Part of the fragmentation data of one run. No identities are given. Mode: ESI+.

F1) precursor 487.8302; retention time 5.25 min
{"msms": [[85.0715,767],[89.0301,5488],[102.0397,914],[119.0591,679],[124.0548,1588],[131.0459,965],[133.0614,9999],[134.0653,1302],[135.0901,623],[144.0535,3828],[147.0945,641],[155.0777,1639],[166.0697,4030],[175.0795,812],[177.0913,5219],[188.0828,1256],[221.1221,3149],[265.1523,821],[319.1272,988],[331.1684,641],[331.2175,1025],[375.1945,641],[395.2188,660],[467.3134,776],[471.3105,757],[481.2585,877],[485.3127,1819],[486.2908,1016]]}

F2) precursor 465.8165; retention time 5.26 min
{"msms": [[71.0517,566],[85.0705,848],[89.0299,4316],[102.0386,1452],[124.0553,726],[131.0477,438],[133.0614,9999],[144.0530,3171],[155.0793,956],[166.0688,2678],[175.0757,490],[177.0923,4592],[178.0947,518],[188.0866,747],[199.1046,469],[221.1218,1827],[232.1127,469],[265.1536,459],[337.1131,438],[353.1463,626],[363.2298,462],[375.1891,486],[381.1869,778],[381.6840,476],[437.2307,903],[463.2778,1251],[464.2946,486]]}

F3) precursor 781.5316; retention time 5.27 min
{"msms": [[89.0292,83],[133.0620,240],[177.0925,83],[481.2907,55],[592.3613,58],[593.3647,54],[781.5314,9999]]}

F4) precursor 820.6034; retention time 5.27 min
{"msms": [[87.0137,432],[89.0298,4116],[117.0647,312],[131.0448,456],[133.0617,9999],[134.0650,852],[175.0767,629],[177.0923,5200],[178.0947,389],[184.0542,675],[221.1216,1049],[265.1526,559],[309.1797,395],[349.2265,700],[353.2061,442],[497.2848,1760],[498.2897,383],[635.3851,3391],[636.3882,1163],[817.4835,344],[820.6029,3415]]}

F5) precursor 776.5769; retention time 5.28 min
{"msms": [[87.0145,512],[89.0296,4353],[131.0450,735],[133.0615,9999],[134.0646,658],[175.0758,586],[177.0919,5014],[178.0954,399],[184.0540,1398],[221.1208,1269],[265.1498,715],[309.1783,506],[327.1912,302],[503.2974,301],[591.3571,4448],[592.3620,1219],[593.3613,348],[773.4631,625],[776.5738,3093]]}

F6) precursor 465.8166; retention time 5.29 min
{"msms": [[71.0542,440],[85.0698,541],[87.0134,479],[89.0301,6337],[102.0386,1306],[117.0628,594],[124.0558,655],[133.0618,9999],[144.0531,2727],[155.0766,757],[166.0704,1249],[175.0747,532],[177.0923,6064],[188.0843,704],[199.1088,471],[209.0964,449],[210.1015,409],[221.1214,2116],[283.1606,1566],[353.1470,1407],[362.2144,444],[375.1947,471],[381.1895,479],[419.2173,519],[463.2711,1505],[464.2777,691]]}

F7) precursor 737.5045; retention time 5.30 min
{"msms": [[89.0293,90],[133.0612,151],[737.5046,9999]]}

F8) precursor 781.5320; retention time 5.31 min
{"msms": [[89.0306,127],[133.0614,190],[134.0649,55],[177.0916,62],[194.9854,55],[778.5910,110],[781.5320,9999]]}

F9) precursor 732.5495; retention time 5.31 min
{"msms": [[87.0138,419],[89.0296,4345],[131.0462,620],[133.0616,9999],[134.0641,544],[175.0767,798],[177.0924,5663],[178.0943,615],[221.1213,1201],[265.1514,615],[309.1799,458],[327.1908,325],[353.2060,361],[503.3027,502],[547.3298,4653],[548.3325,1398],[729.4385,1830],[730.4449,663],[732.5480,2519]]}

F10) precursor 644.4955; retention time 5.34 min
{"msms": [[89.0295,3818],[131.0463,303],[133.0614,9999],[134.0644,612],[177.0921,4201],[178.0952,501],[221.1213,799],[265.1509,475],[283.1617,334],[309.1802,349],[371.2209,418],[415.2480,451],[459.2754,4069],[460.2802,875],[641.3884,1261],[642.3894,1244],[644.4935,839]]}

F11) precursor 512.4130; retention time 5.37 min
{"msms": [[89.0297,4792],[90.0332,488],[133.0613,9999],[134.0652,840],[149.0713,339],[155.0857,316],[177.0923,3413],[195.1047,438],[221.1208,506],[239.1331,614],[283.1632,789],[327.1919,6298],[328.1949,1048]]}

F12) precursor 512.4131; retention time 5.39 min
{"msms": [[87.0142,1179],[89.0302,5097],[109.0736,1388],[133.0617,9999],[147.0570,946],[161.0771,1266],[167.0492,835],[177.0924,3635],[178.0928,995],[195.1096,1081],[256.2478,1191],[283.2543,1290],[327.1911,6410],[439.2204,897],[509.3287,1732],[510.3317,1105]]}

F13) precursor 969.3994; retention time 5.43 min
{"msms": [[155.0480,231],[156.0514,77],[241.0922,58],[281.0874,213],[367.1291,302],[453.1675,454],[454.1715,86],[539.2075,478],[540.2118,99],[625.2463,416],[626.2498,162],[711.2870,306],[712.2897,94],[797.3216,165],[798.3245,77],[883.3607,160],[884.3616,105],[969.3987,9999]]}

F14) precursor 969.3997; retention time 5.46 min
{"msms": [[155.0478,284],[156.0520,52],[241.0909,80],[281.0879,253],[367.1277,358],[368.1335,88],[453.1698,485],[454.1716,97],[539.2073,542],[540.2092,135],[625.2447,469],[626.2505,142],[711.2850,321],[712.2866,93],[797.3259,238],[798.3315,97],[883.3580,177],[884.3642,74],[969.3989,9999]]}

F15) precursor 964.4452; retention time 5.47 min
{"msms": [[155.0480,9999],[156.0518,801],[173.0606,720],[241.0921,3252],[242.0953,355],[259.1023,1133],[281.0867,724],[327.1336,1837],[328.1360,354],[345.1447,857],[367.1265,1166],[413.1739,1294],[431.1857,583],[453.1697,1340],[499.2102,397],[539.2070,1677],[625.2476,1321],[711.2844,1308],[712.2927,317],[797.3250,1126],[883.3575,1044],[884.3574,315],[964.4359,1003]]}

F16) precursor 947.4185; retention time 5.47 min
{"msms": [[69.0005,648],[155.0481,9999],[156.0510,861],[173.0602,543],[241.0919,2932],[242.0986,446],[259.1056,502],[327.1336,1326],[345.1443,647],[413.1694,438]]}

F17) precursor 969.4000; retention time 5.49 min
{"msms": [[155.0464,405],[156.0509,85],[183.0842,54],[211.1130,57],[234.1022,59],[241.0889,97],[281.0852,262],[282.0852,84],[321.1212,57],[367.1287,490],[368.1310,73],[453.1708,532],[454.1726,173],[497.2903,75],[513.2819,59],[529.3018,55],[539.2074,756],[540.2090,134],[625.2460,558],[626.2523,129],[711.2842,505],[712.2907,134],[797.3268,265],[798.3391,87],[883.3641,149],[884.3669,110],[967.5786,80],[969.3986,9999]]}

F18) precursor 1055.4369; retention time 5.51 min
{"msms": [[155.0474,243],[241.0911,95],[281.0863,100],[327.1330,56],[328.1397,69],[367.1306,197],[453.1696,292],[539.2053,287],[540.2136,69],[625.2473,389],[626.2513,164],[711.2829,276],[712.2931,94],[797.3244,170],[798.3240,81],[883.3560,112],[884.3594,54],[969.4050,89],[1055.4364,9999]]}

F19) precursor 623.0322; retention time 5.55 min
{"msms": [[289.9312,552],[331.9445,871],[351.9507,621],[353.9464,440],[393.9644,1649],[395.9604,367],[413.9709,1111],[415.9675,945],[455.9836,1625],[457.9832,400],[475.9900,1765],[477.9859,2817],[540.0037,8135],[541.0076,859],[558.0146,2495],[623.0324,9999]]}

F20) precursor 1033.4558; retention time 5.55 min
{"msms": [[69.0004,581],[155.0483,9999],[156.0513,890],[173.0603,433],[241.0919,3149],[242.0963,501],[259.1041,681],[327.1335,1748],[345.1459,715],[413.1741,638],[431.1858,324]]}

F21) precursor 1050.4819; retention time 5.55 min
{"msms": [[69.0006,425],[155.0482,9999],[156.0522,912],[173.0617,550],[241.0925,3906],[242.0953,547],[259.1042,1161],[281.0888,589],[327.1346,2654],[328.1376,368],[345.1447,1035],[367.1284,1075],[413.1756,1048],[431.1866,513],[453.1707,1554],[499.2133,595],[517.2198,501],[539.2088,1814],[603.2631,313],[625.2473,1886],[626.2510,450],[711.2866,1506],[712.2881,390],[797.3262,1321],[798.3219,306],[883.3630,612],[969.4041,648],[1050.4817,1000]]}

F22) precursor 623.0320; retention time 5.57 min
{"msms": [[289.9309,611],[311.9363,391],[331.9436,1178],[349.9555,413],[351.9520,764],[393.9638,1755],[413.9727,1234],[415.9664,1205],[455.9826,1522],[457.9787,400],[475.9894,1710],[477.9856,2922],[540.0035,9028],[541.0060,750],[558.0148,2739],[623.0306,9999]]}

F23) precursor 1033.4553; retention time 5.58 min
{"msms": [[69.0003,671],[155.0482,9999],[156.0512,698],[173.0598,625],[241.0916,3181],[242.0957,490],[259.1041,419],[327.1346,1902],[345.1445,657],[413.1759,380]]}

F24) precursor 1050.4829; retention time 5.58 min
{"msms": [[68.9998,445],[155.0484,9999],[156.0518,685],[173.0611,599],[241.0920,3723],[242.0982,377],[259.1045,900],[281.0887,543],[327.1338,2717],[328.1365,676],[345.1471,1136],[367.1295,935],[413.1718,897],[431.1833,735],[453.1685,1616],[517.2217,487],[539.2097,2217],[540.2105,487],[625.2499,2461],[626.2504,536],[711.2827,1284],[712.2817,352],[797.3293,1412],[798.3262,372],[883.3611,666],[969.4042,942],[970.4048,643],[1050.4829,695]]}

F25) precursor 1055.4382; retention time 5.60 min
{"msms": [[69.0001,108],[155.0482,223],[156.0520,91],[173.0593,59],[184.0527,55],[281.0878,162],[291.1437,59],[327.1330,61],[345.1466,68],[367.1276,309],[453.1707,397],[454.1779,65],[539.2095,391],[540.2117,164],[625.2468,456],[626.2477,141],[627.2637,91],[711.2908,363],[712.2842,167],[713.3035,75],[797.3254,350],[798.3232,100],[883.3646,180],[884.3716,187],[969.4144,115],[970.4078,118],[971.4265,66],[1055.4364,9999]]}

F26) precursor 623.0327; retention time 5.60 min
{"msms": [[269.9232,457],[289.9324,538],[331.9457,1096],[351.9503,692],[352.9355,391],[353.9476,477],[393.9652,1908],[395.9586,438],[413.9713,1382],[415.9678,1227],[455.9828,1859],[457.9774,535],[475.9912,1969],[477.9858,3416],[540.0048,8870],[541.0081,1055],[558.0150,3081],[623.0317,9999]]}

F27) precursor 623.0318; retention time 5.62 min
{"msms": [[287.9337,389],[289.9316,687],[290.9143,375],[291.9282,369],[331.9450,1265],[349.9559,393],[351.9505,904],[353.9492,401],[373.9566,460],[393.9632,2063],[395.9576,437],[413.9711,1414],[415.9680,1281],[455.9832,2001],[457.9779,725],[475.9897,2056],[477.9854,3656],[478.9824,466],[540.0032,9430],[541.0085,1084],[558.0145,3246],[559.0197,377],[623.0316,9999]]}

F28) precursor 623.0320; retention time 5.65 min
{"msms": [[125.9670,430],[269.9236,557],[287.9352,463],[289.9297,612],[290.9161,611],[291.9279,371],[309.9413,369],[331.9448,1252],[351.9523,814],[352.9372,382],[391.9679,433],[393.9637,2177],[395.9597,382],[413.9712,1486],[415.9677,1051],[455.9843,2060],[457.9785,777],[475.9900,1919],[477.9853,3747],[478.9828,421],[540.0045,9999],[541.0069,1070],[558.0146,3125],[623.0323,9990]]}

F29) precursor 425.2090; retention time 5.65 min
{"msms": [[81.0388,682],[143.0593,593],[173.0756,584],[175.1266,852],[177.1445,576],[191.0868,552],[207.0428,657],[281.1238,3310],[365.1851,3481],[366.1910,868],[423.2435,852],[423.2864,544],[425.2096,9999]]}

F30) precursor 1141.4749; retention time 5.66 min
{"msms": [[155.0471,145],[156.0512,162],[184.0506,123],[267.1034,107],[281.0880,194],[367.1316,200],[445.0607,167],[453.1650,142],[539.2142,184],[540.2124,131],[625.2573,315],[626.2391,115],[711.2806,244],[718.6477,176],[797.3170,264],[883.3443,168],[969.4163,120],[1056.4531,124],[1141.4746,9999]]}

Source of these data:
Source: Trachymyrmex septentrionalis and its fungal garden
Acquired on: impact HD
Study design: Extracts of Trachymyrmex septentrionalis fungus gardens were collected on sampling trips in New Jersey (2017) and North Carolina (2019) and profiled by LC-MS/MS. The design is observational, comparing sampling region and garden chamber, with blanks, QC and standards included.
Extract: dichloromethane:methanol 2:1
Material: fungus garden
Chamber: top
Latitude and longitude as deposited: 34.70 N, 78.62 W
Study: Trachymyrmex septentrionalis fungus gardens - NJ2017-NC2019
MassIVE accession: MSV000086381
